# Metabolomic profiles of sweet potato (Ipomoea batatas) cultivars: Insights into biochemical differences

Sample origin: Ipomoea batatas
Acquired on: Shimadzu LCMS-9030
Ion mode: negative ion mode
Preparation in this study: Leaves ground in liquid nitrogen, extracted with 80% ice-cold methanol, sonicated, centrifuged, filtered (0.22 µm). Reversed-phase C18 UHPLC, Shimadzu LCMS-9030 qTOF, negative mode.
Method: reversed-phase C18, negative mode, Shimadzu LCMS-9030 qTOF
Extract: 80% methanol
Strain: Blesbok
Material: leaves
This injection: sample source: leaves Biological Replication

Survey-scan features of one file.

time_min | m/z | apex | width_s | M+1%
3.18 | 353.8971 | 1.0e3 | 7 | -
3.18 | 354.6898 | 1.0e3 | 19 | -
3.18 | 922.6823 | 9.0e2 | 4 | -
3.18 | 708.9397 | 3.4e3 | 2 | -
3.18 | 707.9651 | 3.0e3 | 1 | 66
3.18 | 353.3047 | 2.7e3 | 9 | -
3.18 | 709.0877 | 1.8e3 | 6 | -
3.18 | 707.6460 | 1.8e3 | 6 | -
3.18 | 353.6570 | 2.3e3 | 9 | -
3.18 | 707.8459 | 2.0e3 | 5 | -
3.18 | 354.4333 | 1.5e3 | 13 | -
3.18 | 709.4923 | 1.4e3 | 14 | -
3.18 | 354.4576 | 1.3e3 | 17 | 70
3.18 | 453.0581 | 1.2e3 | 6 | -
3.18 | 722.1684 | 1.0e3 | 14 | -
3.19 | 707.9072 | 2.8e3 | 3 | -
3.19 | 711.1951 | 2.4e3 | 14 | -
3.19 | 353.3892 | 2.2e3 | 11 | -
3.19 | 353.5785 | 2.1e3 | 10 | -
3.19 | 354.3449 | 1.9e3 | 12 | -
3.19 | 355.2054 | 1.5e3 | 21 | -
3.19 | 353.6221 | 1.4e3 | 8 | -
3.19 | 325.0931 | 1.3e3 | 17 | -
3.19 | 709.6246 | 1.2e3 | 10 | 140
3.19 | 352.0770 | 1.1e3 | 21 | -
3.19 | 709.1192 | 3.4e3 | 2 | -
3.19 | 708.9924 | 2.4e3 | 10 | 117
3.19 | 709.5322 | 1.6e3 | 5 | -
3.19 | 708.6163 | 1.4e3 | 5 | -
3.19 | 354.1684 | 9.4e2 | 2 | -
3.19 | 353.9452 | 1.9e3 | 14 | -
3.19 | 354.2316 | 1.9e3 | 24 | -
3.19 | 354.3020 | 1.7e3 | 23 | -
3.19 | 354.3660 | 1.6e3 | 22 | 61
3.19 | 353.4159 | 1.5e3 | 14 | -
3.19 | 354.3896 | 1.4e3 | 18 | -
3.19 | 710.3716 | 9.1e2 | 3 | 51
3.20 | 708.8338 | 1.9e3 | 7 | -
3.20 | 729.3432 | 1.5e3 | 8 | -
3.20 | 353.8141 | 1.3e3 | 15 | -
3.20 | 708.7064 | 1.2e3 | 2 | -
3.20 | 709.9218 | 9.2e2 | 3 | -
3.20 | 354.8131 | 9.1e2 | 20 | -
3.20 | 708.1379 | 1.8e3 | 2 | -
3.20 | 710.0907 | 1.5e3 | 3 | -
3.20 | 354.0317 | 1.3e3 | 9 | -
3.20 | 709.7763 | 1.1e3 | 6 | 66
3.20 | 747.1467 | 1.1e3 | 10 | -
3.20 | 710.8158 | 1.0e3 | 2 | -
3.20 | 709.0266 | 3.1e3 | 2 | -
3.20 | 354.3258 | 1.6e3 | 18 | -
3.20 | 354.2772 | 1.6e3 | 21 | -
3.20 | 353.7607 | 1.5e3 | 4 | -
3.21 | 706.1734 | 2.7e3 | 14 | -
3.21 | 708.8667 | 2.3e3 | 9 | -
3.21 | 708.4888 | 2.1e3 | 9 | -
3.21 | 707.6108 | 1.7e3 | 6 | 139
3.21 | 680.1396 | 1.3e3 | 8 | -
3.21 | 353.2888 | 1.1e3 | 9 | -
3.21 | 709.0531 | 2.5e3 | 4 | -
3.21 | 353.6007 | 2.2e3 | 2 | -
3.21 | 709.9088 | 1.4e3 | 2 | -
3.21 | 354.0541 | 1.4e3 | 15 | -
3.22 | 708.6762 | 1.3e3 | 6 | -
3.22 | 353.4295 | 1.1e3 | 12 | -
3.22 | 353.6992 | 2.1e3 | 3 | -
3.22 | 708.5514 | 2.3e3 | 11 | -
3.22 | 353.9222 | 1.6e3 | 19 | -
3.23 | 729.3283 | 2.4e3 | 4 | -
3.23 | 191.1375 | 1.6e3 | 3 | -
3.23 | 708.9374 | 1.8e3 | 3 | -
3.24 | 710.0322 | 1.5e3 | 4 | -
3.24 | 749.1562 | 3.0e3 | 24 | -
3.24 | 708.3148 | 2.7e3 | 2 | -
3.24 | 709.3361 | 1.5e3 | 2 | -
3.24 | 709.3138 | 2.5e3 | 2 | 42
3.25 | 707.8236 | 2.1e3 | 1 | -
3.25 | 708.6354 | 1.2e3 | 2 | -
3.25 | 351.0726 | 2.8e3 | 21 | -
3.25 | 709.0512 | 1.9e3 | 3 | -
3.25 | 750.1593 | 1.4e3 | 24 | -
3.25 | 729.3040 | 1.2e3 | 3 | -
3.26 | 672.1696 | 1.7e3 | 9 | -
3.26 | 708.0619 | 1.4e3 | 3 | -
3.26 | 353.2777 | 1.0e3 | 4 | -
3.26 | 353.5972 | 1.7e3 | 6 | -
3.26 | 353.6366 | 1.6e3 | 2 | -
3.26 | 708.6834 | 1.3e3 | 1 | -
3.26 | 465.0728 | 1.3e3 | 9 | -
3.26 | 708.4457 | 1.2e3 | 3 | -
3.28 | 707.9640 | 1.3e3 | 2 | -
3.28 | 707.9295 | 1.2e3 | 1 | -
3.28 | 707.8896 | 1.5e3 | 3 | -
3.28 | 391.0446 | 1.3e3 | 8 | -
3.28 | 353.6572 | 1.3e3 | 2 | -
3.29 | 708.3722 | 2.0e3 | 2 | -
3.29 | 353.0089 | 1.9e3 | 2 | -
3.29 | 708.5083 | 1.5e3 | 2 | -
3.29 | 191.1479 | 9.3e2 | 2 | -
3.30 | 707.3465 | 3.2e3 | 4 | -
